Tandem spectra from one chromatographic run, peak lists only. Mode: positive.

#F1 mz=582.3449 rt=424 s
118.067 23
128.048 49
132.044 21
146.060 339
147.061 55
149.133 36
174.056 244
175.114 21
185.135 31
192.066 999
193.069 93
213.162 46
227.142 25
239.184 33
241.114 20
245.148 26
255.211 36
287.195 24
299.264 32
309.258 26
337.263 23
355.215 23
355.264 439
356.266 93
373.286 33
546.314 21
564.340 27
579.344 32
579.382 25
579.428 23
580.404 35

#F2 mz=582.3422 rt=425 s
109.105 32
128.049 26
146.060 453
147.065 25
147.120 40
157.098 28
173.128 27
174.055 114
175.060 55
177.166 28
183.115 27
187.111 27
192.065 999
193.068 76
213.164 52
214.922 28
227.143 29
273.172 33
299.267 26
337.253 30
355.260 392
356.270 82
357.278 44
373.277 52
511.289 31
543.355 31
546.320 32
561.307 29
564.332 50
568.329 28
579.292 32
579.367 56
579.408 32
580.339 27
580.424 56
582.351 48

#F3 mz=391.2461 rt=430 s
91.051 29
95.084 32
114.088 40
115.093 32
121.099 47
123.090 32
125.096 28
132.096 30
139.107 28
157.104 29
160.119 31
161.137 27
173.115 29
178.165 31
184.071 68
232.147 32
250.964 29
263.141 29
285.073 29
298.249 38
298.285 28
331.149 30
337.216 39
348.659 37
350.125 45
350.311 28
353.326 42
358.767 32
370.336 28
371.344 38
373.277 33
375.299 28
380.717 30
388.341 28
389.288 131
391.245 999

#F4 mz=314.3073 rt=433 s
81.067 40
95.082 22
97.099 12
109.102 26
123.119 11
180.024 11
252.272 22
266.284 139
267.288 19
278.287 80
279.276 22
295.227 13
296.296 520
297.296 75
298.268 12
298.319 15
314.307 999

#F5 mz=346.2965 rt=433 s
102.053 108
105.066 47
121.099 95
130.089 44
173.116 41
189.162 63
233.239 54
240.281 79
247.153 41
250.254 561
251.241 120
256.264 62
268.225 44
268.266 654
269.259 83
271.091 52
272.156 41
273.324 43
278.919 54
282.269 41
284.212 54
286.277 140
287.282 49
292.266 80
306.131 74
310.273 261
311.276 78
312.170 44
319.825 60
328.234 63
328.287 999
329.294 166
330.290 66
336.876 47
344.278 45
346.298 694

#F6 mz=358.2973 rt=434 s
87.042 45
95.086 80
97.101 49
102.052 148
119.090 53
121.102 80
132.072 47
137.096 49
149.122 51
151.111 53
161.122 52
179.033 390
180.037 271
181.041 50
182.138 45
245.234 91
250.255 84
261.220 79
262.256 191
263.251 73
280.265 188
281.264 85
282.278 49
300.094 185
301.109 120
322.276 154
338.308 51
339.263 54
340.288 999
340.331 104
341.289 265
342.300 63
343.224 58
356.162 65
356.313 94
358.299 661

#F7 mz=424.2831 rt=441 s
98.982 12
109.101 14
155.009 46
177.162 12
197.133 12
198.051 17
252.270 540
253.272 103
270.279 111
271.285 25
296.294 11
350.245 44
381.244 33
406.270 55
407.285 18
422.341 31
424.284 999

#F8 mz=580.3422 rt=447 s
76.018 36
81.069 156
119.090 37
121.100 51
130.052 40
135.116 56
137.134 96
149.130 50
162.023 189
179.050 372
179.116 44
180.060 58
185.103 36
195.003 62
208.059 43
217.198 55
233.065 214
245.064 42
250.188 37
291.073 36
299.259 36
308.091 269
309.091 84
317.249 38
357.270 41
385.279 35
439.351 38
451.310 124
505.317 39
506.314 51
566.382 45
577.252 41
577.356 81
578.306 53
578.362 84
580.344 999

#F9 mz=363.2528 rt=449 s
81.066 107
83.084 28
97.062 26
98.973 28
99.043 40
112.077 41
119.082 31
121.103 29
129.067 28
164.078 31
179.176 35
192.174 39
194.058 34
212.136 26
217.194 26
224.159 30
226.186 35
227.060 36
237.132 31
240.288 47
245.218 27
263.237 31
280.090 26
318.216 31
320.309 27
327.263 36
327.291 52
335.308 37
345.316 69
349.320 29
361.200 112
361.235 125
361.287 29
361.321 52
361.362 35
363.252 999

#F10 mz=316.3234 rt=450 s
81.067 35
88.038 73
95.085 106
99.075 28
109.100 59
123.114 46
151.150 28
170.925 30
177.045 45
199.109 35
205.123 30
207.217 36
216.793 26
225.231 40
238.254 41
240.275 30
254.285 41
255.225 34
256.273 29
263.237 42
263.278 38
264.146 31
268.302 244
269.303 50
280.305 68
283.185 27
295.696 31
296.294 87
297.302 82
298.276 120
298.314 736
299.294 68
299.321 82
314.312 58
314.680 58
316.323 999

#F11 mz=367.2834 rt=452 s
99.041 25
110.084 27
112.080 64
116.071 37
150.069 35
152.080 24
153.101 82
173.134 25
177.130 32
191.027 25
229.204 34
230.120 34
235.010 25
237.155 29
258.975 28
278.214 57
281.294 32
287.236 26
290.294 27
299.781 29
308.299 40
324.169 34
334.311 70
335.318 59
348.340 36
349.324 125
350.340 33
351.254 45
352.323 133
356.188 27
358.257 26
362.231 25
365.228 152
365.270 72
365.319 225
367.284 999

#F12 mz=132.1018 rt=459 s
86.096 999
132.101 806

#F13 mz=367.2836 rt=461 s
83.083 6
84.058 7
95.089 10
97.099 8
109.100 6
119.083 7
122.102 7
149.136 7
257.123 8
279.227 12
280.254 11
291.918 6
298.266 8
299.275 10
301.197 7
301.305 7
303.235 8
309.332 6
310.314 16
322.323 6
334.311 36
335.700 8
338.869 7
344.238 7
348.265 9
351.290 7
352.272 9
352.325 36
353.267 9
361.223 6
362.152 10
363.157 7
365.149 11
365.275 39
365.320 29
367.284 999

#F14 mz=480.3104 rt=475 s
86.095 42
104.106 240
124.999 94
140.069 19
149.134 22
155.012 25
165.091 23
166.065 15
181.027 41
184.075 189
185.075 17
198.051 15
216.065 57
240.101 77
265.248 24
308.296 113
313.275 73
339.292 720
340.294 133
341.294 19
419.258 53
462.300 228
463.302 39
480.314 999

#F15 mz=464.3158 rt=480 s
95.083 7
97.101 8
98.983 9
109.102 8
118.086 6
124.016 6
135.117 6
142.026 18
155.011 27
173.021 36
198.055 14
292.301 263
293.304 46
310.311 81
311.315 20
327.290 50
390.277 26
391.285 6
421.271 15
423.291 26
446.304 55
447.306 15
448.319 15
450.294 13
462.322 7
464.316 999

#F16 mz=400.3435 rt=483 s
85.027 159
86.031 11
95.084 15
121.101 6
144.100 25
145.101 7
147.119 6
164.153 6
187.144 6
239.237 20
257.221 6
264.270 14
279.228 5
282.279 7
286.237 6
300.295 7
307.264 12
320.738 6
321.218 5
341.267 48
342.273 17
364.331 7
380.284 14
380.312 8
382.285 6
382.330 11
384.315 7
389.343 7
391.787 5
398.314 13
398.348 7
400.344 999

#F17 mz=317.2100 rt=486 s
84.043 63
95.086 115
109.101 158
118.920 100
133.084 73
136.930 50
152.013 117
153.011 56
155.980 65
173.129 65
187.105 56
192.167 69
193.151 56
197.082 60
224.124 50
233.093 73
243.001 54
250.171 108
254.128 52
255.895 52
257.152 71
263.130 140
272.141 52
285.820 61
293.133 54
294.684 145
295.181 126
298.279 95
300.175 67
303.688 194
305.185 74
306.188 246
315.044 54
315.193 287
315.701 352
317.210 999

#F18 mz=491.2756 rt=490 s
95.083 22
98.986 30
104.106 20
131.086 19
155.010 74
159.074 17
163.149 13
165.090 23
176.995 102
184.076 43
195.003 74
216.067 18
229.042 16
251.030 100
265.264 15
284.151 13
313.275 27
322.314 13
331.188 14
331.290 15
332.285 14
339.292 139
353.309 24
368.142 17
399.206 24
399.233 33
416.347 13
417.238 43
456.333 16
475.276 19
476.285 17
488.246 24
488.385 34
489.261 24
489.320 42
491.276 999

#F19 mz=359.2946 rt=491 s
81.068 146
109.100 209
121.098 185
123.115 204
127.072 98
131.086 106
135.116 143
147.124 90
149.134 313
151.150 125
161.136 98
163.145 207
164.148 132
174.076 106
195.137 207
199.135 125
223.149 109
223.168 127
261.212 122
264.200 111
277.217 109
279.212 130
279.236 276
295.226 109
322.314 114
323.270 90
325.267 151
333.146 101
340.412 98
341.263 119
342.303 122
345.324 101
357.251 101
357.274 196
357.307 140
359.298 999

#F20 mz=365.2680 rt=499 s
80.111 13
102.094 10
123.046 23
148.127 9
148.976 12
149.059 22
149.108 108
150.114 21
153.093 14
163.076 29
165.075 12
179.076 14
207.050 10
217.138 9
244.214 9
251.078 11
257.128 11
284.141 10
304.269 9
307.264 14
309.297 9
319.794 10
335.194 12
337.328 18
344.140 11
345.329 163
346.333 60
348.263 9
349.272 12
350.300 14
363.218 135
363.252 219
363.287 84
363.338 322
363.384 15
365.267 999

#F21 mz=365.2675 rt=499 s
83.084 8
104.108 6
123.040 8
137.060 7
149.108 36
150.113 8
163.082 6
247.259 5
303.227 6
308.295 7
315.174 5
345.282 15
345.327 71
346.331 13
347.261 12
347.343 7
348.191 6
350.311 11
351.785 6
363.175 9
363.217 64
363.252 138
363.341 158
365.268 999

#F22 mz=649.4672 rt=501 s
98.981 8
132.099 9
155.011 17
184.071 9
211.037 13
229.052 7
234.977 13
264.270 15
301.170 7
307.224 8
324.295 9
335.188 6
335.220 32
336.228 9
336.256 7
337.240 23
346.211 6
353.238 7
364.279 16
365.284 10
444.310 9
458.329 6
471.354 15
472.345 10
501.288 8
537.812 8
611.476 10
629.437 8
632.450 9
646.309 7
646.427 11
646.460 9
647.403 10
647.441 18
647.486 10
649.464 999

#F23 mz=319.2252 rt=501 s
83.084 24
86.096 30
123.080 29
170.090 31
191.062 27
191.173 23
203.174 28
208.999 25
230.158 26
237.078 35
240.138 26
245.150 29
247.148 52
247.175 25
249.090 25
256.156 31
265.158 30
266.173 32
267.209 27
274.159 42
276.183 31
277.069 22
279.166 34
283.259 37
286.182 27
286.693 24
288.680 31
296.969 39
298.671 34
298.708 41
299.173 24
299.201 39
300.200 40
306.188 28
317.202 35
319.227 999

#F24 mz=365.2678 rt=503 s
81.068 14
99.090 24
121.100 7
123.043 5
133.084 6
147.109 7
149.066 7
149.105 21
150.117 12
157.098 11
171.004 5
187.148 10
209.162 5
214.110 6
225.111 8
242.154 5
244.128 6
288.154 5
301.137 5
308.289 7
319.194 5
319.276 5
321.151 6
322.158 8
345.327 48
346.143 5
346.340 10
349.298 5
360.096 8
363.184 7
363.218 12
363.253 96
363.338 80
363.733 11
365.267 999

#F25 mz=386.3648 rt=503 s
81.065 26
95.082 36
103.046 18
112.073 20
123.044 39
130.124 76
135.118 26
137.058 59
138.065 47
149.056 20
188.084 20
203.123 25
254.290 21
256.032 20
264.274 26
265.267 28
268.253 18
270.287 58
282.279 260
283.282 40
293.924 19
300.292 388
301.289 113
342.299 25
343.273 25
351.175 21
351.307 28
354.214 20
368.354 58
369.283 52
370.305 20
377.314 20
384.195 33
384.253 22
384.348 32
386.366 999

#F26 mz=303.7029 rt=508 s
91.050 62
95.086 89
97.990 68
107.084 73
110.102 64
121.102 102
135.118 141
136.933 59
143.036 123
145.103 65
147.118 69
149.131 61
159.115 69
175.152 82
177.131 54
184.067 68
185.131 57
187.150 57
190.164 82
211.207 76
220.151 59
224.153 52
228.157 69
242.161 83
245.183 55
260.174 218
270.153 96
280.693 280
281.176 89
283.198 55
285.220 151
289.695 141
291.690 55
292.195 999
292.696 321
293.202 225

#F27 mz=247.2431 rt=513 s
84.079 45
85.096 37
93.068 72
95.081 76
98.979 39
107.082 111
109.099 30
121.098 39
123.117 79
124.083 59
124.116 40
125.092 42
133.100 37
135.120 64
149.131 47
151.154 60
163.148 106
165.161 35
167.140 35
173.017 52
180.014 34
183.949 30
205.199 54
229.192 39
247.243 999

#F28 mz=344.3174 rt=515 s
83.087 33
95.084 44
109.101 40
123.114 29
177.126 22
252.272 31
254.285 58
266.284 228
267.288 53
283.266 105
284.297 238
285.295 43
297.248 21
308.296 83
309.299 29
326.307 999
327.308 197
342.265 36
342.334 135
344.318 532

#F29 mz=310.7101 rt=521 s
97.991 44
116.000 31
147.117 40
149.129 38
154.063 32
159.117 47
173.129 38
175.146 31
177.175 67
202.137 31
203.183 79
209.143 30
224.130 37
227.179 36
231.028 39
231.160 196
240.165 382
241.168 77
249.169 115
258.172 53
264.276 49
267.292 88
271.104 40
287.700 32
288.208 30
292.265 616
293.273 150
296.700 69
297.201 43
299.202 999
299.341 42
299.705 319
300.203 107
306.016 31
308.202 70
308.693 45

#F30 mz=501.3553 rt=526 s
80.046 11
86.096 11
112.992 11
127.125 19
137.133 15
145.031 15
155.012 13
157.096 11
165.055 11
171.126 10
177.049 19
177.095 13
184.073 18
189.167 14
195.006 10
242.214 13
278.038 12
307.171 10
312.165 12
369.369 11
372.167 12
381.268 11
407.297 10
417.257 12
420.040 10
423.293 11
458.790 12
469.366 12
469.761 10
480.327 11
483.319 13
485.335 11
487.337 12
498.345 22
499.379 132
501.356 999

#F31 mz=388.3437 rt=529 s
83.084 21
90.052 27
102.053 45
121.097 20
135.119 32
275.268 22
280.300 45
282.315 25
292.303 307
293.285 90
294.289 44
298.313 35
310.312 475
311.315 118
328.323 104
334.315 41
352.322 164
353.329 21
370.333 999
371.337 190
372.344 22
386.300 34
388.345 781

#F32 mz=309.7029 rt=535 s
81.068 41
83.083 46
121.102 29
125.095 50
132.090 29
139.104 41
147.115 44
157.102 49
159.121 29
173.133 40
177.139 45
181.010 49
201.114 34
219.109 29
224.156 34
230.154 164
231.069 30
239.159 210
248.162 107
257.168 51
260.179 36
266.177 43
272.119 37
272.189 40
286.686 61
287.184 31
289.693 35
289.894 29
295.694 66
296.189 41
298.086 34
298.194 999
298.282 31
298.698 187
299.205 88
307.201 135

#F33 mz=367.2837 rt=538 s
95.083 26
97.097 28
99.080 32
124.048 32
131.006 39
135.110 26
147.117 36
163.151 42
180.104 36
210.184 28
224.138 30
229.196 44
237.063 31
241.093 53
255.091 29
256.271 47
260.135 32
266.286 32
292.244 33
299.240 29
302.277 29
304.275 31
305.259 33
314.719 31
328.187 27
329.257 48
336.248 30
341.939 31
344.154 32
345.723 36
349.023 27
352.291 33
365.130 37
365.267 371
365.315 104
367.284 999

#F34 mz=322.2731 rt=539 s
83.081 72
93.071 57
134.996 72
141.130 83
151.111 116
151.195 104
170.042 116
170.115 57
175.116 57
181.159 65
185.136 83
192.961 62
215.115 142
227.054 52
233.071 54
241.152 93
247.207 57
259.164 88
262.257 78
263.233 75
265.097 70
274.158 60
275.205 60
281.306 78
287.246 80
291.184 148
292.194 181
293.156 47
293.205 75
298.986 67
301.295 65
303.216 52
307.286 67
312.976 60
320.322 85
322.274 999

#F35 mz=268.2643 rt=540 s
81.067 161
85.100 50
95.082 62
120.085 30
128.111 62
131.000 54
134.111 64
135.076 36
137.053 36
141.982 42
142.121 52
154.939 42
161.024 62
169.047 24
179.186 64
189.103 38
194.137 52
212.136 68
217.950 24
219.213 36
226.206 46
229.089 50
229.135 72
233.137 48
268.266 999

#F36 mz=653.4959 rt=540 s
109.102 22
133.099 30
173.102 18
185.126 17
200.146 14
220.868 14
316.149 15
322.269 16
337.262 15
353.235 34
355.246 133
356.248 29
367.194 14
399.297 14
454.208 14
461.231 21
463.241 13
504.876 19
521.245 17
533.259 37
535.277 28
537.268 15
565.383 15
604.385 14
637.397 17
650.454 28
651.302 16
651.390 19
651.473 71
653.497 999

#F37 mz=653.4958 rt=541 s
134.030 20
135.118 14
170.052 12
184.073 19
195.052 12
275.210 14
295.198 17
298.279 14
321.232 19
345.247 19
355.247 101
356.249 17
363.301 12
374.279 16
401.373 12
430.253 14
460.229 16
462.239 15
468.364 12
488.783 13
500.805 13
533.260 56
535.271 22
536.270 19
609.260 16
632.118 13
634.488 13
638.440 16
646.416 17
650.368 13
650.445 44
650.490 20
650.719 13
651.403 29
651.490 98
653.497 999

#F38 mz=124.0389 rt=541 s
80.036 30
84.962 78
115.969 71
124.039 999

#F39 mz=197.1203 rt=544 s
81.068 73
91.050 79
95.087 189
99.978 112
105.068 69
113.097 86
121.102 142
126.971 79
131.001 999
131.082 93
142.960 96
147.117 50
149.010 754
149.129 79
150.013 109
152.076 76
153.003 66
154.972 76
161.137 208
167.026 351
172.016 96
180.066 73
190.041 66
193.155 63
197.122 639

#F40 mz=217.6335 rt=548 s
81.069 112
83.084 70
95.083 48
109.060 30
109.099 43
112.990 29
121.102 43
123.103 40
125.095 33
130.999 308
133.097 37
141.077 70
148.919 45
149.013 607
149.115 29
149.132 43
153.129 51
161.133 116
165.167 33
167.020 239
180.011 32
187.038 51
187.150 37
195.024 54
197.090 81
197.122 494
198.119 24
205.122 62
206.126 999
207.096 59
207.135 61
215.131 123

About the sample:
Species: Mus musculus
Acquired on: maXis
Time: 6 months
Treatment: normal chow diet
Extract: ethanol-water (9:1)
Health: no IgA
Antibiotics: none
Material: feces
Method: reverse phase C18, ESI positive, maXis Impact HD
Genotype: Iga knockout
Strain: C57Bl/6
Dataset: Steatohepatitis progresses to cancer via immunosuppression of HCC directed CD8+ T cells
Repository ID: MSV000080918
